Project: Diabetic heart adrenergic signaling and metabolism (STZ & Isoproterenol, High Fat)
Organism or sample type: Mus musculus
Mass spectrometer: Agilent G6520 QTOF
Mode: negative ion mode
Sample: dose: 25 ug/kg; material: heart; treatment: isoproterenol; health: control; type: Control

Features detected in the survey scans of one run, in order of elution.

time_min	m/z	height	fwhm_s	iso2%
21.43	399.988	1.5e3	8	-
21.43	725.077	9.6e2	5	-
21.45	732.053	2.4e3	9	-
21.45	274.869	2.2e3	11	-
21.45	748.024	8.4e2	9	-
21.45	177.886	8.1e2	10	-
21.48	247.045	1.7e3	21	-
21.48	451.998	8.0e2	10	-
21.52	350.031	1.9e3	21	-
21.52	747.296	1.8e3	7	-
21.52	405.985	1.1e3	15	-
21.53	658.925	1.4e3	15	-
21.53	588.936	1.2e3	15	-
21.53	756.019	1.1e3	12	-
21.53	1095.333	1.1e3	11	-
21.53	280.223	9.3e2	70	-
21.53	1045.101	9.3e2	16	-
21.53	482.955	8.6e2	16	-
21.55	640.916	1.6e3	17	-
21.55	192.979	1.5e3	28	-
21.55	582.945	1.1e3	7	-
21.55	1103.033	9.7e2	18	-
21.57	504.972	3.9e3	12	-
21.58	420.952	2.0e3	23	-
21.58	703.048	1.6e3	21	-
21.58	442.936	1.4e3	28	-
21.58	96.964	1.4e3	22	-
21.58	776.996	1.1e3	22	-
21.58	312.885	8.2e2	12	-
21.60	1065.081	4.1e3	16	24
21.60	739.023	3.6e3	23	-
21.60	755.009	3.4e3	22	14
21.60	450.996	3.4e3	28	14
21.60	426.981	2.8e3	11	-
21.60	466.974	2.4e3	28	-
21.60	262.993	2.2e3	24	-
21.60	581.950	1.9e3	16	-
21.60	373.021	1.2e3	20	-
21.60	449.997	1.1e3	14	-
21.60	136.026	8.9e2	18	-
21.62	577.037	2.2e3	16	-
21.62	510.961	2.0e3	22	-
21.62	150.971	1.8e3	23	-
21.62	563.941	1.8e3	15	-
21.62	1087.062	1.5e3	18	-
21.62	388.981	1.1e3	16	-
21.62	737.013	9.9e2	18	-
21.63	267.061	1.7e3	26	-
21.63	1081.050	1.7e3	10	-
21.63	484.962	1.5e3	15	-
21.63	528.970	1.5e3	24	-
21.65	386.981	1.7e3	23	-
21.65	564.939	1.3e3	16	-
21.68	138.972	1.8e3	24	-
21.70	432.985	1.2e3	23	-
21.70	740.022	9.7e2	24	-
21.72	390.987	2.5e3	29	-
21.72	178.879	2.0e3	13	-
21.72	428.974	1.1e3	16	-
21.73	449.990	9.1e2	5	-
21.73	137.884	8.8e2	11	-
21.73	422.948	8.4e2	21	-
21.75	177.885	2.0e3	16	-
21.75	524.922	1.9e3	10	-
21.75	351.845	1.8e3	12	-
21.75	352.843	1.5e3	17	-
21.75	132.893	1.1e3	8	-
21.75	482.951	8.8e2	20	-
21.75	174.891	8.7e2	14	-
21.77	274.869	3.8e3	14	-
21.77	192.901	3.0e3	11	-
21.77	117.921	1.2e3	10	-
21.78	135.887	2.5e3	8	-
21.78	270.877	1.7e3	10	-
21.78	428.821	1.2e3	14	-
21.78	405.982	1.0e3	12	-
21.80	159.884	2.3e3	11	-
21.80	432.990	9.7e2	5	-
21.83	386.985	1.0e3	7	-
21.88	357.067	2.6e3	4	-
21.90	279.999	1.5e3	10	-
21.90	637.091	1.2e3	7	-
21.91	303.070	2.2e3	9	-
21.91	389.058	1.4e3	11	-
21.93	132.022	3.4e3	9	-
21.93	168.021	2.4e3	8	-
21.93	202.025	1.5e3	9	-
21.93	114.998	1.3e3	7	-
21.93	227.055	1.1e3	9	-
21.93	96.003	1.0e3	9	-
21.93	646.093	8.8e2	7	-
21.95	303.073	2.0e3	11	-
21.95	311.036	1.6e3	6	-
21.95	325.094	1.5e3	10	-
21.95	331.561	1.3e3	11	-
21.95	155.937	9.9e2	20	-
21.95	706.090	8.1e2	10	-
21.96	588.122	2.6e3	5	-
21.96	597.124	2.4e3	5	-
21.96	685.115	1.1e3	8	-
21.96	665.129	1.1e3	7	-
21.96	704.087	8.4e2	10	-
21.98	435.996	3.9e3	8	16
21.98	684.113	2.8e3	10	-
21.98	407.263	1.2e3	69	-
21.98	700.083	1.1e3	10	-
21.98	369.551	9.3e2	8	-
21.98	397.987	9.2e2	8	-
22.00	357.072	1.4e3	11	-
22.00	513.970	1.3e3	8	-
22.01	229.001	2.0e3	22	-
22.01	686.101	1.3e3	9	-
22.01	337.883	8.6e2	24	-
22.03	189.030	8.7e2	7	-
22.03	959.941	8.0e2	93	-
22.05	208.923	3.1e3	19	-
22.05	292.878	2.8e3	19	-
22.05	214.904	1.6e3	19	-
22.06	275.005	2.9e3	8	-
22.06	233.913	2.6e3	18	-
22.06	310.888	2.0e3	9	-
22.06	346.041	9.3e2	53	-
22.06	364.872	9.1e2	18	-
22.08	234.911	2.8e3	19	-
22.08	210.920	1.6e3	19	-
22.08	338.879	8.9e2	14	-
22.10	386.971	1.7e3	6	-
22.10	125.017	1.5e3	7	-
22.10	332.015	1.3e3	9	-
22.10	308.999	1.3e3	8	-
22.11	495.087	8.8e2	6	-
22.15	687.025	1.1e3	9	-
22.21	452.929	1.4e3	28	-
22.25	579.005	1.8e3	9	-
22.26	87.003	3.0e3	21	-
22.26	116.019	2.7e3	23	-
22.26	154.986	2.2e3	23	-
22.28	282.238	8.0e2	5	-
22.30	85.024	2.8e3	25	-
22.30	67.015	1.8e3	20	-
22.30	168.997	9.8e2	16	-
22.30	938.967	8.5e2	51	-
22.30	346.037	8.3e2	14	-
22.31	451.931	2.0e3	27	-
22.31	405.010	1.2e3	13	-
22.31	412.063	1.2e3	24	-
22.31	248.965	1.1e3	17	-
22.31	112.041	9.4e2	7	-
22.33	378.975	2.6e3	27	-
22.33	301.000	2.1e3	26	-
22.35	270.946	8.6e2	14	-
22.35	661.049	8.0e2	11	-
22.36	212.989	2.9e3	17	-
22.36	296.983	2.2e3	19	-
22.38	193.014	4.0e3	22	-
22.40	296.981	2.3e3	15	-
22.40	449.934	1.8e3	28	-
22.40	410.066	1.3e3	25	-
22.41	375.958	8.3e2	25	-
22.43	425.075	2.0e3	25	-
22.45	198.944	2.4e3	81	-
22.45	764.024	2.0e3	9	-
22.45	528.906	1.4e3	28	-
22.55	184.975	1.2e3	7	-
22.55	274.867	8.2e2	9	-
22.56	229.001	1.4e3	12	-
22.56	116.955	1.2e3	16	-
22.59	283.250	1.6e3	107	-
22.59	260.907	8.7e2	31	-
22.61	259.909	1.2e3	29	-
22.63	229.000	1.6e3	68	-
22.68	173.948	1.6e3	70	-
22.68	196.964	1.3e3	7	-
22.68	196.896	1.3e3	12	-
22.68	134.886	1.1e3	22	-
22.68	274.871	8.8e2	9	-
22.69	603.938	1.2e3	199	-
22.74	196.895	1.8e3	15	-
22.76	194.901	2.7e3	21	-
22.76	168.981	1.9e3	9	-
22.81	287.900	1.4e3	21	-
22.86	335.887	1.1e3	40	-
22.86	314.888	8.8e2	11	-
22.86	289.895	8.1e2	15	-
22.88	260.906	9.7e2	13	-
22.93	330.895	1.0e3	14	-
22.94	366.871	1.1e3	57	-
22.96	350.844	1.0e3	27	-
22.96	370.855	8.9e2	10	-
22.96	311.890	8.4e2	8	-
22.99	273.870	8.0e2	28	-
23.04	210.920	2.2e3	125	-
23.04	260.907	9.8e2	20	-
23.06	370.850	8.4e2	8	-
23.08	371.960	8.7e2	15	-
23.11	194.902	2.8e3	23	-
23.11	155.938	1.2e3	67	-
23.14	324.922	2.5e3	9	-
23.14	194.896	2.2e3	9	-
23.14	257.912	2.0e3	48	-
